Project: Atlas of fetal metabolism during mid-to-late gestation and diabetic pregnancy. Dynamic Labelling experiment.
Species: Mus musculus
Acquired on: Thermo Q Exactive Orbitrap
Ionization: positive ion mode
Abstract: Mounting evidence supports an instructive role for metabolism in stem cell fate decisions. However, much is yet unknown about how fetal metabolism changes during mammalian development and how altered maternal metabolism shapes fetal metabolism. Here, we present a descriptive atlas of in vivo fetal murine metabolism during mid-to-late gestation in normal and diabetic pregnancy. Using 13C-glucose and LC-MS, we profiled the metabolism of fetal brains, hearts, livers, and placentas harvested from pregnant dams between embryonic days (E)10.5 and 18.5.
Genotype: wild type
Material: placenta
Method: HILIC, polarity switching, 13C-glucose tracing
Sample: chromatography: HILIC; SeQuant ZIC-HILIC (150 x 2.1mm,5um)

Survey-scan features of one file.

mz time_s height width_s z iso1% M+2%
95.0606 390 6.1e4 38 - - -
112.0870 390 4.4e4 25 - - -
90.0916 390 4.1e4 493 - - -
111.0684 390 4.0e4 16 - - -
192.0496 390 3.1e4 16 - - -
269.9433 390 2.6e4 16 - - -
514.6977 390 2.5e4 28 - - -
216.0138 390 1.9e4 13 - - -
516.6958 390 1.8e4 28 - - -
810.1288 390 1.7e4 19 - - -
93.0450 390 1.2e4 13 - - -
282.8385 393 5.3e4 35 - - -
376.7862 393 5.2e4 31 - - -
372.7505 393 5.1e4 28 - - -
282.2779 393 4.3e4 79 - - -
221.0414 393 4.2e4 16 - - -
144.9818 393 4.2e4 32 - - -
278.8285 393 3.6e4 32 - - -
172.1327 393 2.8e4 32 - - -
356.7766 393 2.8e4 25 - - -
318.7822 393 2.3e4 32 - - -
120.1018 393 2.2e4 19 - - -
378.7843 393 2.0e4 22 - - -
188.1276 393 1.9e4 16 - - -
454.6955 393 1.9e4 19 - - -
228.1950 393 1.5e4 25 - - -
173.0813 393 1.5e4 22 - - -
164.8971 393 1.3e4 22 - - -
460.7682 393 1.1e4 16 - - -
158.1650 393 1.1e4 25 - - -
187.1259 393 1.0e4 22 - - -
478.7398 393 9.3e3 16 - - -
249.0362 397 8.3e4 16 - - -
354.7785 397 7.7e4 32 - - -
300.8103 397 6.7e4 35 - - -
132.1015 397 6.5e4 22 - - -
414.7420 397 5.7e4 28 - - -
176.8838 397 5.6e4 16 - - -
218.8652 397 4.4e4 32 - - -
214.0983 397 4.1e4 35 - - -
452.6978 397 3.4e4 25 - - -
144.0651 397 3.4e4 19 - - -
436.7237 397 2.9e4 28 - - -
398.7681 397 2.8e4 25 - - -
158.1536 397 2.7e4 28 - - -
163.1324 397 2.7e4 32 - - -
198.9221 397 2.7e4 32 - - -
205.0852 397 2.7e4 32 - - -
200.8932 397 2.5e4 22 - - -
422.1041 397 2.5e4 28 - - -
186.1231 397 1.9e4 25 - - -
277.0940 397 1.8e4 22 - - -
98.9260 397 1.7e4 25 - - -
193.1330 397 1.6e4 22 - - -
204.0861 397 1.5e4 13 - - -
313.1745 397 1.4e4 25 - - -
284.8366 397 1.4e4 19 - - -
353.2058 397 1.4e4 25 - - -
244.9007 397 1.4e4 25 - - -
172.1521 397 1.3e4 25 - - -
261.1546 397 1.2e4 16 - - -
176.9345 397 1.2e4 16 - - -
117.0658 397 1.1e4 19 - - -
219.1737 397 1.1e4 16 - - -
314.1454 397 9.5e3 19 - - -
130.1225 397 8.9e3 25 - - -
175.0896 397 7.8e3 22 - - -
272.9762 400 6.3e4 13 - - -
499.8919 400 5.4e4 13 - - -
561.8917 400 4.4e4 13 - - -
217.1063 400 4.4e4 38 - - -
212.1047 400 2.5e4 22 - - -
223.0804 400 2.2e4 19 - - -
116.1069 400 2.2e4 29 - - -
260.8566 400 2.0e4 32 - - -
125.1072 400 1.3e4 25 - - -
420.7499 400 1.3e4 19 - - -
260.1708 400 1.2e4 15 - - -
140.9171 400 1.2e4 25 - - -
91.0542 400 1.2e4 25 - - -
142.0859 400 1.2e4 25 - - -
152.0470 400 9.0e3 25 - - -
249.0530 403 6.5e4 9 - - -
171.0162 403 6.1e4 13 - - -
192.9980 403 4.1e4 9 - - -
230.9536 403 3.4e4 9 - - -
155.0423 403 2.6e4 9 - - -
365.2054 403 2.4e4 28 - - -
112.1161 403 2.4e4 19 - - -
158.1171 403 2.2e4 29 - - -
109.1012 403 2.2e4 35 - - -
252.0549 403 1.3e4 22 - - -
176.8619 403 1.3e4 16 - - -
560.7239 403 1.2e4 25 - - -
236.8373 403 1.2e4 22 - - -
74.0968 403 1.0e4 32 - - -
207.0135 406 8.2e4 25 - - -
85.0480 406 8.1e4 31 - - -
261.1434 406 7.2e4 12 - - -
86.0514 406 6.4e4 25 - - -
169.0579 406 5.9e4 22 - - -
542.0657 406 5.2e4 15 - - -
244.9693 406 4.9e4 15 - - -
167.0211 406 4.5e4 15 - - -
102.0744 406 4.3e4 19 - - -
262.9412 406 4.2e4 12 - - -
131.0468 406 4.1e4 16 - - -
103.0778 406 3.7e4 19 - - -
73.7897 406 2.9e4 15 - - -
686.0956 406 2.7e4 15 - - -
434.0741 406 2.5e4 12 - - -
152.0927 406 1.8e4 15 - - -
461.1365 406 1.7e4 12 - - -
98.0965 406 1.2e4 29 - - -
151.0474 406 1.2e4 12 - - -
169.0492 406 8.8e3 15 - - -
195.1224 406 8.1e3 22 - - -
348.0871 409 7.3e4 22 - - -
219.0968 409 7.0e4 12 - - -
112.8957 409 6.7e4 31 - - -
114.0549 409 5.1e4 19 - - -
439.9734 409 5.0e4 12 - - -
524.0559 409 4.0e4 15 - - -
404.0157 409 3.7e4 12 - - -
219.1332 409 3.6e4 22 - - -
270.0632 409 3.1e4 19 - - -
428.0350 409 2.8e4 15 - - -
213.0934 409 2.5e4 32 - - -
338.1807 409 2.4e4 22 - - -
114.8926 409 2.2e4 19 - - -
176.8859 409 1.6e4 19 - - -
280.0500 409 1.5e4 19 - - -
92.0167 412 5.1e4 25 - - -
174.0869 412 4.9e4 16 - - -
252.1432 412 4.2e4 19 - - -
219.0259 412 3.8e4 47 - - -
250.1492 412 2.6e4 16 - - -
401.2126 412 2.0e4 19 - - -
225.0459 412 1.6e4 13 - - -
300.9351 412 1.1e4 12 - - -
473.1174 419 7.1e4 21 - - -
231.1441 419 4.7e4 19 - - -
156.0416 419 4.6e4 43 - - -
361.0857 419 3.4e4 22 - - -
225.1226 419 2.4e4 28 - - -
317.8931 422 8.2e4 12 - - -
263.9251 422 8.1e4 9 - - -
370.0504 422 8.0e4 16 - - -
124.9984 422 7.9e4 22 - - -
225.9694 422 7.1e4 9 - - -
301.9190 422 4.7e4 12 - - -
408.0062 422 4.6e4 13 - - -
283.1088 422 4.6e4 22 - - -
507.1516 425 8.0e4 28 - - -
86.0956 425 3.6e4 19 - - -
74.0155 425 2.6e4 12 - - -
87.0555 428 7.6e4 18 - - -
72.0552 428 6.9e4 15 - - -
940.9781 428 6.1e4 28 - - -
214.9474 428 4.9e4 22 - - -
172.0302 428 4.9e4 15 - - -
192.0139 428 4.5e4 21 - - -
262.1019 428 3.9e4 15 - - -
130.1589 428 3.9e4 63 - - -
71.0726 428 2.7e4 21 - - -
291.9735 431 8.4e4 25 - - -
136.0475 431 8.3e4 15 - - -
252.0767 431 7.9e4 19 - - -
231.0927 431 3.9e4 22 - - -
940.8826 431 3.6e4 34 - - -
290.0323 431 3.6e4 15 - - -
471.1015 434 6.2e4 15 - - -
193.9822 437 8.0e4 12 - - -
224.0610 437 5.9e4 16 - - -
127.0325 437 5.6e4 16 - - -
252.0629 437 5.2e4 9 - - -
217.1289 440 8.6e4 19 - - -
189.1227 440 7.7e4 16 - - -
479.1376 440 7.0e4 12 - - -
351.0673 440 5.8e4 31 - - -
173.0916 440 5.3e4 19 - - -
200.9112 440 5.3e4 22 - - -
89.0429 440 4.5e4 12 - - -
74.0241 440 4.0e4 12 - - -
315.9501 440 3.5e4 25 - - -
177.1228 440 3.1e4 16 - - -
330.1380 440 2.1e4 13 - - -
141.1130 440 1.8e4 215 - - -
367.1377 443 7.9e4 26 - - -
151.0701 443 6.2e4 13 - - -
86.0968 443 6.0e4 31 - - -
98.9838 443 3.7e4 34 - - -
181.9610 443 3.5e4 13 - - -
184.0886 443 3.0e4 26 - - -
242.0893 443 3.0e4 13 - - -
184.1002 443 2.7e4 29 - - -
146.9813 443 2.7e4 19 - - -
412.1112 443 2.7e4 13 - - -
232.0397 443 2.2e4 43 - - -
483.1088 443 1.8e4 13 - - -
